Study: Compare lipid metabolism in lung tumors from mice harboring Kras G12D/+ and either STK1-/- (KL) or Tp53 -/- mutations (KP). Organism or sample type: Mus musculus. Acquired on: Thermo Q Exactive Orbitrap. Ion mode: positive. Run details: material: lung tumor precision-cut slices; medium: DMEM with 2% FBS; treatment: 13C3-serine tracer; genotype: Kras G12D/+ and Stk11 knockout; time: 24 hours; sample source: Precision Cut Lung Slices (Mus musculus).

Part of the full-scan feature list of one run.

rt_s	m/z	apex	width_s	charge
818	878.758	1.6e6	11	1
818	712.572	1.3e6	5	-
818	848.616	1.2e6	5	-
818	968.719	1.1e6	9	-
818	654.546	1.1e6	5	-
818	832.241	5.3e6	5	1
818	712.588	1.9e6	12	1
818	794.700	7.8e5	4	-
818	1244.040	7.5e5	2	-
818	650.571	5.7e5	7	-
819	801.621	1.3e6	8	-
819	705.661	1.1e6	7	1
819	780.671	9.8e5	4	-
819	1026.774	9.0e5	5	-
819	1314.201	7.1e5	4	-
819	992.740	6.0e5	6	-
819	828.648	5.8e5	4	-
819	596.598	5.0e6	6	-
819	597.601	4.3e6	6	-
819	1027.778	1.1e6	4	-
819	634.489	1.0e6	5	-
819	633.565	9.0e5	4	-
819	1501.349	7.7e5	6	1
819	605.551	6.9e5	9	-
819	849.620	6.3e5	6	-
820	827.673	1.5e6	11	1
820	1212.035	1.4e6	5	1
820	684.569	1.2e6	5	1
820	986.758	9.9e5	10	1
820	1292.220	6.8e5	3	1
821	890.663	3.6e6	7	1
821	610.592	1.4e6	5	-
821	1523.332	1.1e6	5	1
821	626.535	2.5e6	7	-
821	645.545	1.9e6	3	-
821	667.527	1.3e6	7	1
821	952.824	8.6e5	16	-
822	826.669	2.2e6	12	-
822	1076.789	2.1e6	5	1
822	874.632	1.0e6	5	-
822	983.882	6.2e5	4	-
822	840.649	6.1e5	6	-
822	1295.123	5.8e5	9	1
822	950.818	3.1e6	30	-
822	1002.775	2.5e6	6	1
822	640.624	1.9e6	6	1
822	764.523	9.6e5	4	-
822	689.581	6.7e5	4	-
822	990.739	6.2e5	6	-
823	692.530	1.2e6	7	-
823	824.617	2.7e6	6	1
823	804.694	2.5e6	8	-
823	858.791	1.3e6	12	-
823	660.614	8.8e5	2	-
823	1630.391	7.0e5	3	-
823	849.764	6.8e5	12	-
823	967.739	6.7e5	9	-
824	939.858	9.3e5	23	-
824	853.654	6.1e5	5	-
824	1632.399	5.7e5	5	-
824	917.682	2.0e6	9	1
824	1504.254	1.1e6	6	1
824	520.509	6.0e5	32	-
824	639.476	5.9e5	4	-
825	622.613	4.0e6	6	-
825	669.545	3.9e6	6	1
825	700.551	3.4e6	6	1
825	691.527	2.5e6	6	-
825	951.820	2.2e6	30	-
825	652.538	1.3e6	7	-
825	583.509	1.1e6	3	-
825	791.562	7.3e5	23	-
825	557.456	7.0e5	6	-
825	509.472	6.0e5	7	-
825	623.501	5.9e6	8	1
825	624.620	4.8e6	6	1
825	823.667	3.1e6	7	1
825	623.617	2.6e6	7	-
825	722.594	9.3e5	9	1
825	519.441	6.6e5	4	-
825	864.647	6.4e5	10	-
825	531.441	6.0e5	5	-
826	916.678	4.2e6	7	-
826	839.687	3.2e6	5	1
826	1276.045	1.1e6	4	1
826	695.573	9.8e5	4	1
826	658.576	8.3e5	7	-
826	545.457	7.7e5	5	-
826	730.538	6.6e5	21	-
826	740.523	1.1e6	7	-
826	590.587	1.1e6	6	-
826	725.532	6.1e5	20	-
827	608.598	1.1e6	4	-
827	631.548	8.5e5	5	-
827	1733.466	8.3e5	10	1
827	1506.261	7.7e5	6	-
827	866.664	6.1e6	7	1
827	893.700	5.5e6	20	-
827	668.561	2.7e6	7	1
827	660.558	1.6e6	6	1
827	962.758	1.6e6	5	-
827	656.560	1.4e6	6	-
827	1052.789	1.2e6	8	1
827	726.588	1.0e6	10	-
827	738.588	8.7e5	10	-
827	667.497	7.6e5	4	-
828	654.596	8.0e5	6	-
828	914.793	2.0e6	12	-
828	1008.750	8.4e5	14	-
828	748.528	7.8e5	16	-
828	984.748	7.3e5	6	-
828	944.754	6.1e5	6	-
828	609.602	5.9e5	2	-
828	601.487	5.6e5	4	-
829	850.632	2.8e6	8	1
829	1029.793	1.6e6	7	1
829	876.684	1.1e6	9	-
829	732.590	8.6e5	5	-
829	963.763	7.3e5	5	-
829	770.614	7.0e5	7	-
829	916.725	6.7e5	6	-
829	708.545	6.6e5	10	-
829	902.781	1.9e6	12	-
829	938.852	1.3e6	15	-
829	931.766	9.7e5	13	-
829	952.826	8.4e5	3	-
829	817.652	8.3e5	3	-
829	993.756	7.1e5	9	1
829	984.892	6.8e5	10	-
830	894.704	3.6e6	21	1
830	808.622	2.3e6	14	1
830	951.741	4.7e6	29	-
830	1028.790	3.0e6	6	-
830	599.503	2.9e6	9	1
830	521.493	2.2e6	8	1
830	826.634	1.9e6	7	1
830	967.716	1.3e6	21	-
830	729.638	1.3e6	17	-
830	915.796	1.2e6	12	1
830	945.732	1.1e6	9	-
830	966.738	1.0e6	6	1
830	690.594	8.2e5	7	-
830	713.591	7.7e5	7	-
830	1033.746	7.5e5	4	-
830	815.555	5.9e5	15	-
830	1017.757	5.8e5	6	1
830	976.767	5.7e5	5	-
831	667.527	6.3e6	6	1
831	929.757	4.0e6	16	1
831	672.629	2.0e6	6	-
831	736.608	1.7e6	8	1
831	617.606	1.6e6	13	-
831	903.784	1.5e6	9	-
831	739.607	5.8e5	9	-
832	772.274	2.8e6	6	1
832	654.618	1.1e6	9	1
832	999.810	5.8e5	8	-
832	636.620	6.8e5	6	-
832	683.501	6.2e5	4	1
833	626.520	5.7e6	6	-
833	728.634	2.6e6	15	-
833	712.588	1.6e6	6	-
833	673.632	1.0e6	7	1
833	738.603	9.0e5	13	-
833	950.798	6.3e5	16	-
833	630.619	2.9e6	8	1
833	676.551	2.0e6	6	1
834	600.556	2.5e6	5	1
834	726.566	1.0e6	7	-
834	641.491	1.2e6	5	1
834	659.501	7.9e5	9	-
834	766.539	6.1e5	8	-
835	565.519	3.6e6	5	1
835	621.546	3.3e6	11	1
835	836.797	1.2e6	19	-
835	675.532	9.9e5	5	-
835	859.795	7.4e5	21	-
835	918.740	6.5e5	16	-
835	748.608	6.1e5	8	-
835	813.548	7.1e5	27	-
835	780.760	6.8e5	12	-
836	970.786	4.3e6	19	1
836	758.605	2.2e6	7	-
836	916.833	1.4e6	40	1
836	899.748	9.6e5	13	-
836	1010.911	9.4e5	27	-
836	886.857	8.6e5	15	-
836	765.733	7.9e5	19	-
836	834.789	5.9e6	24	1
836	910.821	3.6e6	25	1
836	883.772	3.3e6	14	-
836	841.716	3.0e6	7	-
836	523.472	1.7e6	16	1
836	984.750	1.1e6	9	-
836	978.761	1.0e6	9	-
836	558.546	8.1e5	4	-
836	752.604	7.3e5	12	-
836	992.755	7.0e5	16	-
836	830.663	7.0e5	12	-
836	976.745	6.4e5	16	-
836	784.766	6.3e5	14	-
836	822.682	6.0e5	11	-
837	782.760	3.8e6	18	-
837	843.722	3.0e6	7	1
837	942.694	1.4e6	7	1
837	961.753	8.0e5	17	1
837	1002.760	7.5e5	15	-
837	836.543	7.2e5	14	-
837	616.603	3.8e6	13	-
837	672.617	2.2e6	6	1
837	523.508	1.1e6	6	1
837	759.609	1.1e6	8	-
837	541.519	8.3e5	4	-
837	774.637	7.1e5	11	-
838	881.826	4.2e6	24	-
838	1001.837	2.5e6	19	-
838	842.720	2.4e6	7	-
838	671.614	1.4e6	7	-
838	1011.916	8.4e5	22	-
838	999.811	7.0e5	9	-
838	900.751	6.6e5	16	-
838	986.765	6.3e5	32	1
838	634.613	4.5e6	7	1
838	783.763	2.1e6	16	-
838	670.611	1.6e6	6	-
838	933.788	1.5e6	14	-
838	960.750	1.2e6	20	-
838	887.861	6.3e5	12	-
838	839.554	6.0e5	14	-
839	982.881	1.5e6	19	-
839	693.543	1.4e6	6	1
839	887.826	1.3e6	20	-
839	882.831	9.1e5	21	-
839	1001.756	6.2e5	11	-
840	932.807	1.9e6	25	-
840	776.653	1.8e6	8	1
840	671.561	1.8e6	6	1
840	684.650	1.2e6	6	-
840	634.641	6.0e5	7	-
840	1000.834	3.0e6	23	-
840	852.684	1.2e6	9	1
840	1002.839	9.4e5	17	-
840	964.807	9.4e5	10	-
840	800.654	9.4e5	9	-
840	692.655	8.8e5	6	-
841	721.590	1.6e6	14	-
841	702.566	1.4e6	6	-
841	615.580	1.1e6	6	-
841	850.653	9.4e5	4	-
841	762.623	8.9e5	8	1
841	953.799	6.6e5	20	-
841	784.621	5.6e5	5	-
841	658.577	2.2e6	5	-
841	714.603	2.1e6	8	1
841	632.634	2.0e6	6	1
842	978.774	9.9e5	5	1
842	630.596	7.9e5	4	-
842	913.762	6.9e5	14	1
843	918.695	2.7e6	6	1
843	667.506	2.6e6	5	1
843	803.674	1.4e6	9	-
843	627.575	7.9e5	9	-
843	968.754	7.2e5	20	-
843	837.548	6.2e5	13	-
843	773.653	4.2e6	6	1
843	641.551	1.1e6	5	-
843	699.608	9.8e5	15	-
843	660.629	7.5e5	6	1
843	904.679	6.0e5	4	1
844	983.883	9.8e5	18	-
844	595.560	6.7e5	4	-
844	776.581	6.0e5	4	-
844	802.669	2.8e6	7	-
844	636.559	1.5e6	6	-
845	678.567	1.9e6	10	-
845	626.572	1.8e6	7	-
845	591.534	1.5e6	7	1
845	830.718	6.4e5	8	-
847	895.697	1.3e6	7	1
847	584.561	9.0e5	6	-
847	1245.531	8.2e5	5	2
847	868.724	7.0e5	17	-
847	1549.262	6.1e5	4	1
847	853.655	2.7e6	9	1
847	831.721	6.9e5	6	-
848	679.570	8.5e5	6	-
849	637.632	6.5e5	6	-
849	638.635	1.0e6	6	1
849	952.795	6.4e5	14	-
850	636.629	7.4e5	6	-
850	869.727	6.0e5	8	-
851	1004.790	1.5e6	5	1
851	644.595	2.7e6	6	1
851	586.592	8.4e5	6	1
852	658.577	2.6e6	5	1
852	580.603	1.2e6	5	-
852	965.812	7.1e5	12	-
852	880.679	6.6e5	7	-
852	672.592	1.6e6	7	-
852	617.551	7.0e5	5	-
853	650.595	1.0e6	14	-
853	902.761	8.6e5	15	-
853	870.791	6.3e5	26	-
853	906.260	2.3e6	6	1
853	647.561	1.3e6	5	-
853	1017.937	9.6e5	6	1
853	960.837	8.5e5	19	-
853	1320.160	7.9e5	11	1
854	928.744	5.9e6	18	-
854	672.577	5.1e6	16	-
854	677.655	3.4e6	5	1
854	654.667	2.9e6	8	-
854	1028.864	1.6e6	42	-
854	1292.218	8.3e5	4	-
854	669.543	7.8e5	6	-
854	1271.239	6.7e5	4	-
854	676.650	6.2e5	7	-
854	579.524	6.1e5	5	-
854	870.755	5.7e5	3	-
855	1316.207	3.1e6	13	1
855	943.715	2.8e6	23	1
855	863.697	8.8e5	12	-
855	874.654	6.0e5	9	-
855	622.578	4.5e6	7	1
855	669.628	3.2e6	16	-
855	606.554	1.6e6	8	-
855	908.258	1.6e6	6	1
855	828.684	1.2e6	10	1
855	1325.278	1.0e6	4	1
855	1303.295	9.9e5	4	1
855	955.756	6.4e5	5	-
855	855.742	6.4e5	12	-
855	852.729	6.3e5	13	-
856	876.684	1.3e6	9	1
856	1293.222	5.7e5	5	1
856	553.519	5.8e6	6	1
856	818.664	3.8e6	10	1
856	1315.204	3.2e6	13	-
856	1296.252	3.1e6	4	1
856	575.502	2.9e6	7	1
856	612.608	2.5e6	5	1
856	686.585	2.3e6	5	1
856	636.656	1.8e6	6	-
856	687.548	9.6e5	15	1
856	1553.379	7.7e5	8	1
856	903.764	5.7e5	14	1
857	1318.235	3.7e6	5	1
857	1575.364	1.2e6	5	1
857	707.677	1.8e6	14	1
857	887.780	7.2e5	22	-
858	920.852	1.6e6	17	-
858	698.608	9.7e5	11	1
858	895.743	6.7e5	13	-
858	902.700	6.0e5	8	-
858	728.583	5.8e5	10	1
858	918.740	1.0e6	12	-
858	848.697	6.2e5	18	-
859	678.619	8.9e5	13	-
859	803.636	1.5e6	8	-
859	894.739	1.4e6	9	-
859	1030.805	1.1e6	11	1
860	817.723	3.1e6	4	1
860	836.695	1.9e6	5	1
860	957.788	1.1e6	18	-
860	968.756	1.1e6	18	-
860	652.660	1.1e6	5	1
860	838.786	9.2e5	25	-
860	890.729	8.1e5	10	-
860	674.629	7.5e5	7	-
860	1267.150	6.8e5	6	1
860	961.842	6.7e5	6	-
860	889.726	8.8e5	15	-
860	740.619	7.4e5	10	1
860	866.661	5.8e5	15	-
860	634.577	5.7e5	6	-
861	958.787	4.7e6	15	1
861	770.681	3.5e6	17	1
861	597.545	3.1e6	5	1
861	802.633	2.3e6	8	-
861	919.849	2.2e6	19	-
861	673.580	1.4e6	15	-
861	1029.868	1.1e6	37	-
861	961.753	9.0e5	4	-
861	643.566	5.9e5	13	-
861	992.756	5.8e5	7	-
861	852.684	2.6e6	6	1
861	977.758	2.2e6	15	-
861	969.757	7.8e5	27	-
861	804.639	5.7e5	12	-
862	1174.055	1.0e6	5	1
862	635.501	8.4e5	5	1
862	674.599	7.9e5	4	-
863	975.811	1.8e6	18	-
863	704.582	1.7e6	6	1
863	828.648	1.5e6	7	1
863	956.807	7.3e5	24	-
863	958.822	7.0e5	15	-
863	846.686	1.6e6	19	-
864	1132.045	2.6e6	4	1
864	758.383	1.1e6	7	-
